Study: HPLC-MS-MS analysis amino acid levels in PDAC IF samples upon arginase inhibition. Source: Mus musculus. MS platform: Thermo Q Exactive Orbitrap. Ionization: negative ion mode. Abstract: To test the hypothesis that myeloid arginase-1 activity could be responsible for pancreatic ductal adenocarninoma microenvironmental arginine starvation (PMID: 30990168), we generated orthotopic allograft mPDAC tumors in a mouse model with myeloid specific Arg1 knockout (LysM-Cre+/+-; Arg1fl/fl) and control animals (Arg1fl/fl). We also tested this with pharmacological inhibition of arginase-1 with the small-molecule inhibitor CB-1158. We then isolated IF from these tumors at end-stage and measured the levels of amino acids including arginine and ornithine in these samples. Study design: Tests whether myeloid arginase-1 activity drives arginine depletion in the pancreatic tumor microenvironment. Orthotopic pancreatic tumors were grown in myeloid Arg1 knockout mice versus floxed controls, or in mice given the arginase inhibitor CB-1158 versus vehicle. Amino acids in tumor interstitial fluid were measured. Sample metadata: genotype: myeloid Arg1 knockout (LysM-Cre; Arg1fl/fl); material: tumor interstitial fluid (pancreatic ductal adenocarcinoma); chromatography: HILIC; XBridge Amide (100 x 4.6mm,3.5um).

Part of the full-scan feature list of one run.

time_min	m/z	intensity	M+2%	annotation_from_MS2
6.71	128.035	1.4e6	-	C5H6NO3-
6.74	156.991	1.1e7	7
6.74	65.014	1.9e6	-
6.74	116.072	1.3e6	-	C5H10NO2-
6.76	71.014	3.6e6	-
6.76	155.002	1.3e6	-
6.79	60.017	3.9e6	-
6.81	141.017	1.6e7	-
6.81	71.014	3.5e6	-
6.81	112.052	8.4e5	-
6.83	135.031	1.7e7	24
6.83	166.018	1.0e6	4
6.86	243.062	1.2e6	-
6.88	135.031	2.4e7	17
6.88	141.017	1.7e7	1
6.88	156.991	9.8e6	-
6.88	112.052	1.3e6	-
6.88	116.072	1.3e6	-	C5H10NO2-
6.88	88.041	9.4e5	-
6.90	89.025	1.9e7	-
6.90	134.895	4.9e6	-
6.90	130.087	2.1e6	-
6.90	103.040	1.8e6	-
6.90	136.892	1.4e6	-
6.90	96.970	7.8e5	-
6.93	226.996	6.7e7	32
6.93	279.039	5.2e6	30
6.93	111.009	2.5e6	-
6.93	145.014	1.1e6	-
6.93	171.008	9.8e5	45
6.93	116.973	8.8e5	-
6.95	60.017	3.4e6	-
6.95	92.928	2.0e6	-
6.98	208.935	9.0e5	-
7.03	61.988	1.1e6	-
7.08	124.991	1.3e6	17
7.10	117.019	3.2e6	-
7.13	70.946	9.1e5	-
7.18	117.019	4.0e6	-
7.18	145.051	2.8e6	-
7.18	133.052	2.2e6	-
7.18	94.991	7.8e5	-
7.21	128.035	1.8e7	1
7.21	61.988	2.6e6	-
7.21	116.035	1.2e6	-
7.21	114.031	9.0e5	-
7.23	89.025	1.7e8	-
7.23	157.037	1.9e7	-
7.23	267.073	1.0e7	-
7.23	303.050	7.5e6	30
7.23	129.019	4.7e6	-
7.23	191.020	4.3e6	37
7.23	208.986	3.8e6	29
7.23	173.009	3.3e6	-
7.23	142.999	3.0e6	-
7.23	103.040	3.0e6	-
7.23	298.990	2.9e6	-
7.23	147.030	2.6e6	-
7.23	300.040	2.6e6	4
7.23	208.935	2.3e6	-
7.23	108.902	2.2e6	-
7.23	60.017	1.6e6	-
7.23	99.009	1.6e6	-
7.23	110.899	1.5e6	-
7.23	94.925	1.5e6	-
7.23	142.051	1.2e6	-
7.23	185.022	1.2e6	-
7.23	101.024	1.1e6	-
7.23	132.013	9.2e5	-
7.23	210.932	9.0e5	-
7.23	111.009	8.3e5	-
7.25	89.025	4.6e8	-
7.25	226.996	1.9e7	32
7.25	221.012	1.6e7	3
7.25	293.033	3.6e6	-
7.25	141.017	2.7e6	-
7.25	134.895	2.5e6	-
7.25	203.083	1.8e6	-
7.25	226.012	1.2e6	-
7.25	61.018	7.9e5	-
7.28	151.026	9.3e7	-
7.28	174.099	9.3e6	-
7.28	164.072	8.5e6	-
7.28	187.003	1.6e6	-
7.28	152.023	1.1e6	-
7.28	206.046	8.7e5	-
7.30	89.025	1.5e9	-
7.30	218.103	1.2e7	-
7.30	125.001	1.2e7	35
7.30	137.104	7.0e6	-
7.30	103.040	6.5e6	-
7.30	254.080	3.8e6	30
7.30	171.028	1.6e6	-
7.33	146.983	2.0e6	-
7.33	162.957	1.6e6	-
7.33	197.808	1.3e6	-
7.33	195.811	9.9e5	-
7.35	187.042	7.0e7	3
7.35	201.038	3.5e6	-
7.35	130.051	3.2e6	-
7.35	71.014	1.1e6	-
7.37	89.025	1.6e9	1
7.37	186.046	1.7e7	23
7.37	179.056	9.3e6	-
7.37	217.012	3.0e6	9
7.39	115.021	1.1e6	-
7.42	199.038	5.9e6	15
7.42	253.093	9.8e5	-
7.42	89.010	9.2e5	-
7.44	89.002	4.1e6	-
7.44	241.085	1.7e6	-
7.44	80.975	7.7e5	-
7.46	89.028	5.8e6	-
7.46	89.016	1.2e6	-
7.46	157.012	1.1e6	-
7.46	88.635	8.2e5	-
7.46	89.418	8.1e5	-
7.49	89.003	1.9e6	-
7.49	209.067	1.3e6	-
7.49	160.062	1.0e6	-
7.49	223.082	9.5e5	-
7.51	91.004	1.4e6	-
7.51	89.035	1.0e6	-
7.56	141.017	2.5e6	-
7.56	112.986	1.0e6	-
7.58	89.025	5.0e8	-
7.58	130.087	3.0e7	-
7.58	137.105	2.8e7	-
7.58	152.996	1.9e6	-
7.58	148.044	1.5e6	-
7.58	136.101	8.9e5	-
7.63	127.001	3.7e6	1
7.63	61.988	1.4e6	-
7.63	89.002	1.4e6	-
7.65	142.975	1.8e6	-
7.65	258.075	1.3e6	33
7.67	75.009	9.7e6	1
7.67	256.059	5.6e6	29
7.67	89.002	9.6e5	-
7.67	153.054	8.4e5	-
7.67	156.053	8.4e5	-
7.67	243.062	8.2e5	-
7.70	154.058	2.1e7	-
7.70	148.044	1.2e7	4
7.70	131.035	1.1e6	-
7.72	75.009	1.6e7	1
7.72	187.038	1.7e6	30
7.72	60.017	1.5e6	-
7.75	89.025	2.8e8	-
7.75	151.061	2.3e6	5
7.77	146.046	6.0e6	-
7.77	217.003	1.4e6	-
7.79	60.017	1.8e6	-
7.82	128.035	5.1e7	1
7.84	134.049	1.6e6	-
7.89	89.025	1.9e8	-
7.89	190.094	1.1e7	-
7.89	180.067	6.6e6	-
7.89	222.135	1.1e6	-
7.89	272.054	1.1e6	28
7.89	146.082	1.0e6	-
7.94	89.025	2.0e8	-
7.94	116.072	4.9e7	-	C5H10NO2-
7.94	122.086	2.9e7	-
7.94	121.082	9.0e5	-
7.96	60.017	2.5e6	-
7.96	286.978	9.0e5	-
7.96	123.971	8.3e5	-
7.98	88.041	1.6e6	-
8.01	124.007	2.8e8	4
8.01	249.022	1.3e7	9
8.01	105.019	7.7e6	-
8.01	125.011	6.4e6	-
8.01	125.007	1.8e6	-
8.01	79.957	1.5e6	-
8.01	131.046	1.0e6	-
8.03	149.045	1.2e6	-
8.05	165.019	1.6e6	-
8.05	61.018	1.4e6	-
8.08	121.029	8.5e5	-
8.10	135.030	3.3e7	1
8.10	60.017	2.5e6	-
8.10	306.087	8.9e5	-
8.12	89.025	1.5e8	-
8.15	114.056	2.2e7	-
8.15	120.070	1.2e7	-
8.15	85.030	3.3e6	-
8.15	217.048	2.4e6	30
8.15	245.043	1.5e6	8
8.15	127.001	8.2e5	-
8.15	304.071	7.8e5	-
8.17	181.072	3.4e6	1
8.17	131.035	2.5e6	-
8.17	71.014	1.3e6	-
8.20	65.014	1.1e6	-
8.22	125.018	1.8e6	-
8.24	129.019	3.0e7	1
8.24	215.033	2.7e7	32
8.24	167.021	2.2e7	-
8.24	161.046	9.2e6	1
8.24	85.030	7.2e6	-
8.24	101.024	5.8e6	-
8.24	191.020	5.0e6	2
8.24	145.014	4.8e6	1
8.24	113.024	3.0e6	-
8.24	269.088	1.8e6	1
8.24	182.032	1.1e6	-
8.27	179.056	2.1e7	1
8.27	119.035	5.7e6	-
8.27	239.077	5.1e6	1
8.27	71.014	2.7e6	-
8.27	143.035	2.0e6	-
8.27	165.040	1.4e6	-
8.27	367.106	8.0e5	-
8.32	115.004	2.3e6	4
8.34	99.009	1.4e6	-
8.39	89.025	1.0e8	-
8.41	103.004	8.5e5	-
8.43	117.019	1.1e8	1
8.43	73.030	7.5e6	-
8.43	99.009	1.8e6	-
8.43	155.002	1.7e6	-
8.43	65.014	9.9e5	-
8.46	89.025	9.3e7	-
8.46	60.017	2.6e6	-
8.48	73.030	7.9e6	-
8.51	174.041	4.5e6	-
8.51	108.012	8.4e5	-
8.53	88.041	4.9e7	-
8.53	195.051	2.2e7	1
8.53	147.030	1.6e7	1
8.53	130.051	4.9e6	-	C5H8NO3-
8.53	61.988	1.3e6	-
8.53	220.119	1.2e6	-
8.55	74.025	1.3e6	-
8.58	130.062	1.3e7	2
8.60	118.051	2.8e7	1
8.60	123.061	2.1e7	-
8.60	92.048	7.2e6	-
8.60	101.024	1.1e6	-
8.63	111.009	1.3e6	-
8.63	387.165	1.1e6	-
8.65	74.025	4.6e6	-
8.67	173.009	2.0e7	1
8.67	316.117	1.8e7	1
8.67	129.019	1.2e7	1
8.67	242.080	3.4e6	1
8.67	85.030	2.7e6	-
8.67	112.052	1.3e6	-
8.67	255.233	1.0e6	-
8.70	90.028	2.4e6	-
8.70	292.072	1.1e6	30
8.70	302.101	9.7e5	-
8.70	146.039	7.8e5	-
8.72	403.149	3.3e6	3
8.72	60.017	3.0e6	-
8.75	146.046	1.2e8	1	C5H9NO4 [M-H]-
8.75	128.035	2.0e7	-	C5H6NO3-
8.75	152.060	1.3e7	-
8.75	114.056	2.6e6	-
8.75	102.056	2.0e6	-
8.75	133.019	1.2e6	-
8.75	133.018	8.4e5	-
8.77	89.025	8.0e7	-
8.77	74.025	1.7e7	-
8.77	60.017	2.9e6	-
8.79	133.014	1.6e8	1
8.79	74.025	1.8e7	-
8.79	115.004	8.6e6	1
8.82	74.025	2.0e7	-
8.82	77.029	3.5e6	-
8.82	71.014	1.2e6	-
8.82	193.035	7.7e5	-
8.84	133.033	1.3e6	-
8.87	145.062	4.8e7	1
8.87	132.030	4.0e7	1	C4H7NO4 [M-H]-
8.87	214.049	1.3e7	1
8.87	137.041	1.2e7	-
8.87	127.051	6.5e6	-
8.87	160.062	2.4e6	-
8.87	109.041	8.0e5	-
8.89	88.041	7.1e6	-
8.89	131.046	1.8e6	-
8.94	104.035	7.5e6	-
8.94	65.014	1.0e6	-
8.94	346.056	8.2e5	-
8.96	89.025	7.6e7	-
8.96	117.019	1.5e6	-
8.96	283.264	1.2e6	-
8.99	171.006	3.6e6	3
8.99	168.991	1.3e6	-
8.99	359.218	9.8e5	-
8.99	96.969	9.2e5	-
9.01	179.105	3.8e7	-
9.01	136.099	1.8e7	-
9.01	131.046	9.1e6	-
9.01	174.088	3.8e6	-
9.01	131.083	2.0e6	-
9.01	118.051	1.9e6	-
9.01	142.975	1.1e6	-
9.01	178.102	1.1e6	-
9.03	163.073	2.1e7	-
9.03	154.062	2.1e7	1	histidine, C6H9N3O2 [M-H]-
9.03	108.042	1.1e7	-
9.03	60.017	3.2e6	-
9.03	162.070	8.1e5	-
9.08	277.082	1.7e6	7
9.08	119.017	1.2e6	5
9.08	179.038	1.2e6	-
9.11	60.017	2.9e6	-
9.11	137.105	1.7e6	-
9.11	341.109	1.7e6	2
9.11	401.130	1.5e6	-
9.11	161.045	1.1e6	-
9.13	65.014	1.1e6	-
9.18	61.018	2.0e6	-
9.20	352.945	7.3e6	18
9.20	254.968	6.7e6	13
9.20	142.975	5.9e6	6
9.20	450.922	2.5e6	31
9.20	187.001	2.1e6	-
9.20	90.028	1.6e6	-
9.20	132.946	1.4e6	-
9.20	96.960	7.7e5	-
9.23	156.991	1.5e8	7
9.25	137.105	1.6e6	-
9.28	336.971	9.3e6	12
9.28	434.948	3.3e6	19
9.30	238.994	1.3e7	6
9.30	418.974	7.4e6	14
9.30	60.017	3.7e6	-
9.30	140.971	8.2e5	-
9.32	306.981	9.2e5	-
9.37	89.025	3.0e7	-
9.37	141.011	3.6e6	-
9.39	320.997	2.0e7	6
9.39	60.017	3.4e6	-
9.39	140.667	1.0e6	-
9.39	141.035	9.5e5	-
9.42	89.025	3.2e7	-
9.42	127.001	1.8e7	1
9.42	403.000	1.5e7	6
9.42	485.003	8.3e6	7
9.42	171.028	5.2e6	-
9.42	116.972	3.2e6	-
9.42	88.041	2.1e6	-	C3H6NO2-
9.42	118.970	1.0e6	-
9.42	141.007	8.8e5	-
9.44	239.077	6.0e6	-
9.44	179.056	4.5e6	-
9.44	140.972	1.5e6	-
9.49	291.007	3.1e6	-
9.51	141.017	5.8e8	-
9.51	89.025	2.3e7	-
9.51	209.004	2.5e6	-
9.51	373.011	2.4e6	-
9.53	60.017	3.6e6	-
9.56	140.998	9.3e5	-
9.56	141.026	9.0e5	-
9.58	141.022	3.5e6	-
9.58	141.024	1.7e6	-
9.58	141.037	8.9e5	-
9.60	223.020	8.8e7	1
9.60	143.021	4.1e6	-
9.60	60.017	3.4e6	-
9.63	305.023	8.6e7	2
9.63	387.026	5.5e7	2
9.63	469.029	2.2e7	4
9.63	141.061	1.1e6	-
9.63	140.667	1.0e6	-
9.68	141.017	5.4e8	-
9.70	455.014	1.2e6	-
9.75	142.020	2.4e7	-
9.75	141.012	4.0e6	-
9.75	60.017	3.7e6	-
9.75	140.971	1.6e6	-
9.77	141.023	3.7e6	-
9.84	60.017	3.4e6	-
9.88	141.017	5.0e8	-
9.88	127.001	1.3e7	-
9.91	141.368	1.1e6	-
9.93	60.017	3.6e6	-
9.93	141.036	9.5e5	-
9.95	141.012	3.4e6	-
9.95	141.062	1.4e6	-
9.95	65.014	9.9e5	-
9.98	345.016	9.7e5	-
10.00	141.061	1.1e6	-
10.03	263.012	8.3e5	-
10.03	140.998	8.2e5	-
10.05	60.017	3.6e6	-
10.05	141.369	9.3e5	-
10.05	140.668	8.7e5	-
10.07	140.973	8.5e5	-
10.12	89.025	2.5e7	-
10.12	88.041	1.7e6	-
10.14	141.012	3.0e6	-
10.16	60.017	3.9e6	-
10.26	89.025	2.5e7	-
10.28	60.017	3.4e6	-
